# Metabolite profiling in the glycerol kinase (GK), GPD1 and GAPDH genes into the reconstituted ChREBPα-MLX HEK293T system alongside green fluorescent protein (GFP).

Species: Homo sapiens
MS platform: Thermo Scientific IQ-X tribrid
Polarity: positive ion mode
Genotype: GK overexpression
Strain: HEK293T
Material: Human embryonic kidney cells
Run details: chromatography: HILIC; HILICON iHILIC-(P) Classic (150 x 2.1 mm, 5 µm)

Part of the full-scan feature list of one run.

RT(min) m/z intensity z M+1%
1.72 758.570 1.4e7 1 46
1.72 718.575 4.1e6 1 42
1.72 784.585 3.6e6 1 47
1.72 746.606 2.8e6 1 46
1.72 744.591 2.5e6 1 50
1.72 746.570 2.3e6 1 45
1.72 772.585 1.3e6 1 49
1.72 716.560 1.2e6 1 40
1.72 756.554 1.1e6 1 40
1.72 253.144 9.3e5 1 18
1.72 239.128 8.9e5 1 16
1.72 780.554 7.1e5 1 48
1.75 732.555 3.0e7 1 43
1.75 704.523 7.1e6 1 42
1.75 706.538 6.1e6 1 40
1.75 208.064 4.3e6 1 5
1.75 730.539 4.2e6 1 49
1.75 678.508 3.6e6 1 39
1.75 274.165 2.9e6 1 13
1.75 123.081 1.7e6 - -
1.75 272.149 1.6e6 - -
1.75 269.139 1.5e6 1 15
1.75 260.149 1.4e6 - -
1.75 288.181 1.2e6 1 14
1.75 718.539 1.2e6 1 46
1.75 211.133 1.1e6 1 15
1.75 309.228 1.0e6 - -
1.75 286.165 8.7e5 - -
1.75 776.581 8.2e5 1 55
1.75 271.154 7.2e5 - -
1.75 165.091 6.8e5 - -
1.75 81.394 6.7e5 - -
1.75 246.170 6.7e5 - -
1.77 97.065 1.9e6 1 5
1.77 209.117 1.1e6 1 12
1.77 255.123 1.1e6 1 14
1.77 318.192 9.9e5 1 16
1.77 283.154 9.8e5 1 17
1.77 223.133 8.6e5 1 12
1.77 139.075 7.7e5 - -
1.77 153.091 7.5e5 - -
1.77 257.139 7.2e5 - -
1.77 332.207 7.0e5 1 19
1.80 251.185 1.6e6 - -
1.80 197.117 7.9e5 1 11
1.80 195.138 7.5e5 1 10
1.82 290.160 5.5e6 1 13
1.82 169.086 2.1e6 1 10
1.82 227.128 1.3e6 1 13
1.82 355.064 1.2e6 1 21
1.82 262.165 7.0e5 - -
1.85 183.102 2.8e6 1 10
1.85 304.176 2.2e6 1 14
1.85 703.575 1.9e6 1 41
1.85 115.075 1.7e6 1 7
1.85 241.144 1.6e6 1 14
1.85 185.081 1.3e6 1 8
1.85 276.181 1.1e6 - -
1.85 155.107 1.0e6 1 10
1.85 348.202 7.9e5 - -
1.85 267.134 7.7e5 1 13
1.85 464.314 7.1e5 1 25
1.87 701.560 1.3e6 1 42
1.87 260.167 8.9e5 - -
1.87 482.325 7.2e5 1 26
1.87 209.139 7.1e5 - -
1.90 480.309 2.5e6 1 25
1.90 193.144 2.0e6 - -
1.90 438.299 1.7e6 1 23
1.90 152.071 1.3e6 - -
1.92 212.057 9.0e5 - -
1.92 124.087 7.4e5 - -
1.92 104.107 6.8e5 - -
1.92 432.281 6.7e5 - -
1.95 454.294 1.2e6 1 27
1.95 388.255 1.1e6 1 18
1.95 219.113 1.0e6 1 13
1.97 344.228 5.3e6 1 15
1.97 292.176 9.9e5 - -
1.97 327.202 9.2e5 - -
1.99 300.202 1.2e7 1 13
1.99 283.175 7.5e6 1 13
2.02 524.371 3.1e6 1 29
2.02 196.097 2.5e6 - -
2.02 283.123 1.5e6 1 12
2.02 434.340 6.8e5 1 25
2.04 239.149 2.6e7 1 11
2.04 522.356 1.2e7 1 29
2.04 256.176 7.5e6 1 11
2.04 480.346 1.3e6 1 26
2.04 544.339 1.1e6 1 29
2.04 510.392 9.0e5 1 29
2.07 314.181 2.8e6 1 13
2.07 508.377 1.2e6 1 32
2.07 297.155 9.3e5 - -
2.07 520.340 7.0e5 1 28
2.10 195.123 9.2e7 1 10
2.10 496.340 1.7e7 1 27
2.10 212.149 5.8e6 - -
2.10 133.086 4.8e6 1 5
2.10 177.112 2.2e6 1 9
2.10 300.290 1.1e6 1 18
2.10 233.079 1.1e6 - -
2.10 534.296 7.2e5 1 24
2.10 372.311 7.0e5 1 24
2.10 518.322 6.9e5 1 30
2.12 482.361 4.0e6 1 26
2.12 494.325 3.5e6 1 26
2.12 148.043 2.8e6 1 5
2.12 217.105 1.4e6 - -
2.12 176.038 1.4e6 - -
2.15 138.091 4.8e6 1 8
2.15 144.066 2.7e6 1 7
2.15 98.071 7.3e5 - -
2.17 468.309 3.1e6 1 24
2.17 229.155 3.0e6 1 11
2.17 326.208 1.0e6 1 18
2.20 151.097 4.1e7 1 7
2.20 168.123 9.5e6 1 7
2.20 89.060 6.8e6 1 4
2.20 253.129 4.5e6 1 10
2.20 270.155 2.6e6 - -
2.20 130.087 2.0e6 - -
2.20 173.079 1.1e6 - -
2.20 189.053 8.4e5 - -
2.22 271.075 2.3e7 1 11
2.22 209.102 6.1e6 - -
2.22 146.027 5.7e6 - -
2.22 267.146 9.5e5 - -
2.22 160.043 8.1e5 - -
2.22 215.139 6.9e5 1 11
2.38 118.086 9.5e5 - -
2.43 298.097 9.7e6 1 11
2.54 123.055 2.4e7 1 7
2.54 168.066 1.8e6 - -
2.56 271.075 8.8e6 1 11
2.56 150.055 1.2e6 - -
2.59 146.027 2.6e6 - -
2.64 168.066 4.6e6 1 8
2.67 150.055 1.7e6 1 8
2.69 124.087 9.0e5 - -
2.74 209.102 2.9e6 1 8
2.74 167.093 1.6e6 1 7
2.74 170.091 1.2e6 1 8
2.74 104.071 1.2e6 - -
2.74 160.043 7.7e5 1 8
2.77 215.139 1.9e6 1 9
2.77 174.076 7.0e5 1 7
2.82 170.085 1.9e6 1 7
2.82 170.088 1.2e6 - -
2.82 347.141 1.2e6 1 20
2.82 170.073 7.1e5 - -
2.85 170.081 1.3e8 1 9
2.85 152.071 7.9e6 1 8
2.87 397.178 2.2e6 1 15
2.97 260.186 1.3e6 1 13
3.20 252.109 1.3e6 1 11
3.32 118.123 8.6e5 1 6
3.40 246.170 2.8e7 1 13
3.45 220.123 7.0e5 1 6
3.54 220.118 5.8e7 1 11
3.54 242.100 3.4e6 - -
3.57 202.108 1.1e6 1 11
3.59 90.055 6.8e5 - -
3.62 240.102 1.8e6 1 17
3.62 258.074 7.1e5 1 10
3.66 134.118 1.2e7 1 7
3.66 90.091 3.5e6 - -
3.71 244.155 1.8e6 1 13
3.79 171.077 7.8e6 1 7
3.83 268.104 1.4e6 1 11
3.86 112.051 1.7e6 1 4
3.86 258.109 1.3e6 1 11
3.88 136.062 6.9e6 1 6
3.91 232.154 1.0e8 1 13
3.91 198.088 2.3e7 1 8
3.91 146.081 1.1e6 1 5
3.91 165.076 9.4e5 - -
3.91 156.066 8.4e5 - -
3.91 305.125 8.2e5 1 12
3.93 141.066 7.7e7 1 7
3.93 114.055 1.3e6 - -
3.93 180.102 1.0e6 1 8
4.00 114.066 4.2e7 1 5
4.00 215.139 5.3e6 1 10
4.00 328.140 1.3e6 1 15
4.03 227.125 5.5e6 1 8
4.06 162.022 6.8e5 1 5
4.11 352.166 2.1e6 1 12
4.11 203.103 1.4e6 1 8
4.13 158.081 7.3e5 1 9
4.18 477.206 9.0e6 1 19
4.18 515.161 1.2e6 1 20
4.18 239.101 1.0e6 - -
4.18 499.187 9.2e5 1 18
4.18 137.046 7.3e5 1 6
4.21 277.062 7.2e6 1 8
4.21 261.088 3.5e6 1 8
4.21 166.073 3.0e6 1 7
4.23 171.113 2.7e6 1 8
